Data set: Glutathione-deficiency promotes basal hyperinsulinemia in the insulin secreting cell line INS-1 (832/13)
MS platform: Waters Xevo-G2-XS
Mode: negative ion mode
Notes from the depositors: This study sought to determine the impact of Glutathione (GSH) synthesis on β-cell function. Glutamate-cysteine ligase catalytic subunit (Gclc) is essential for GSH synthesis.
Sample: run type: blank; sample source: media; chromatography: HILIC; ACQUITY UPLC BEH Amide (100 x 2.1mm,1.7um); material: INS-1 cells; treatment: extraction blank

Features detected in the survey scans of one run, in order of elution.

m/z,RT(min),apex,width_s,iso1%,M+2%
146.045,4.50,3.7e3,4,-,-
187.009,4.51,8.0e3,13,-,-
233.022,4.51,3.5e3,6,-,-
175.017,4.51,1.3e4,3,-,-
131.027,4.52,3.9e3,3,-,-
116.034,4.52,3.6e3,4,-,-
329.136,4.53,3.7e3,3,20,-
94.979,4.53,3.1e3,26,-,-
180.116,4.54,3.6e3,3,-,-
154.947,4.54,3.1e3,8,-,-
255.235,4.55,5.8e3,4,-,-
172.957,4.55,4.5e3,7,-,-
156.011,4.57,4.2e3,31,-,-
212.223,4.58,1.7e4,28,-,-
181.071,4.59,6.8e3,5,-,-
212.339,4.59,3.6e3,16,-,-
248.973,4.59,8.6e3,8,-,-
375.140,4.59,4.0e3,3,-,-
239.071,4.60,6.7e3,5,-,-
237.093,4.60,1.2e4,3,-,-
367.456,4.61,3.5e4,3,-,-
237.090,4.61,1.3e4,3,-,-
368.465,4.61,4.8e3,3,-,-
326.125,4.62,2.6e4,3,16,-
236.092,4.62,1.8e4,3,-,-
211.129,4.62,1.5e4,2,-,-
210.127,4.62,5.9e3,2,-,-
147.043,4.62,4.7e3,3,-,-
124.006,4.62,1.1e4,2,-,-
185.093,4.62,1.1e4,3,-,-
173.056,4.62,5.2e3,4,-,-
246.068,4.62,3.2e3,5,-,-
306.087,4.63,1.9e4,4,-,-
247.064,4.63,1.0e4,5,-,-
187.040,4.63,7.5e3,3,-,-
251.107,4.63,1.7e4,6,-,-
563.131,4.63,8.5e3,2,27,-
383.420,4.63,5.9e3,1,-,-
443.123,4.64,3.0e4,2,18,6
341.108,4.64,1.4e4,2,14,-
353.054,4.64,7.4e3,3,-,-
289.075,4.64,6.7e3,4,-,-
413.076,4.64,3.6e3,2,-,-
263.060,4.65,1.7e4,3,-,-
113.023,4.65,1.6e4,3,-,-
233.066,4.65,1.3e4,1,-,-
352.944,4.65,7.6e3,2,-,-
177.040,4.65,4.6e3,3,-,-
221.068,4.65,4.6e3,2,-,-
338.928,4.65,3.5e3,2,-,-
85.028,4.65,3.3e3,4,-,-
450.920,4.65,3.3e3,2,-,-
161.045,4.65,1.1e4,5,-,-
143.034,4.65,9.1e3,3,-,-
131.034,4.65,4.9e3,3,-,-
226.048,4.65,4.4e3,1,-,-
395.986,4.65,4.1e3,2,24,-
303.079,4.66,2.0e4,2,12,-
524.119,4.66,9.1e3,2,19,26
410.002,4.66,7.3e3,2,15,23
216.046,4.66,7.3e3,3,-,-
467.061,4.66,7.3e3,2,-,-
184.058,4.66,6.7e3,3,-,-
315.142,4.66,5.8e3,3,29,20
510.103,4.66,4.8e3,2,-,-
285.120,4.66,4.2e3,2,-,-
406.143,4.66,4.1e3,2,-,-
565.036,4.66,3.7e3,2,-,-
622.099,4.66,3.7e3,2,-,-
312.025,4.66,3.5e3,2,-,-
507.978,4.66,3.5e3,2,-,-
551.019,4.66,3.2e3,2,-,-
198.074,4.66,1.4e4,6,11,-
372.198,4.66,7.1e3,2,24,18
453.047,4.66,4.6e3,3,-,-
116.320,4.67,2.0e4,2,-,-
121.088,4.67,1.4e4,3,-,-
305.034,4.67,1.2e4,2,-,-
490.136,4.67,8.5e3,2,24,19
588.114,4.67,7.4e3,2,24,20
383.264,4.67,7.1e3,1,-,-
471.033,4.67,6.8e3,3,22,32
373.058,4.67,6.4e3,2,-,-
315.998,4.67,5.8e3,3,-,-
528.093,4.67,4.9e3,1,-,-
531.051,4.67,4.1e3,3,-,-
338.103,4.67,3.3e3,2,-,-
419.062,4.67,3.2e3,2,-,-
413.980,4.67,3.0e3,3,-,-
626.073,4.67,3.0e3,2,-,-
574.099,4.67,2.9e3,2,-,-
319.127,4.67,1.3e4,3,16,-
433.077,4.67,8.3e3,3,20,16
220.022,4.67,8.2e3,3,-,-
120.083,4.67,3.3e3,2,-,-
475.012,4.67,3.2e3,3,27,32
417.100,4.67,3.0e3,3,-,-
264.027,4.68,3.6e4,3,-,-
455.120,4.68,4.6e3,3,-,-
470.138,4.68,3.3e3,2,28,-
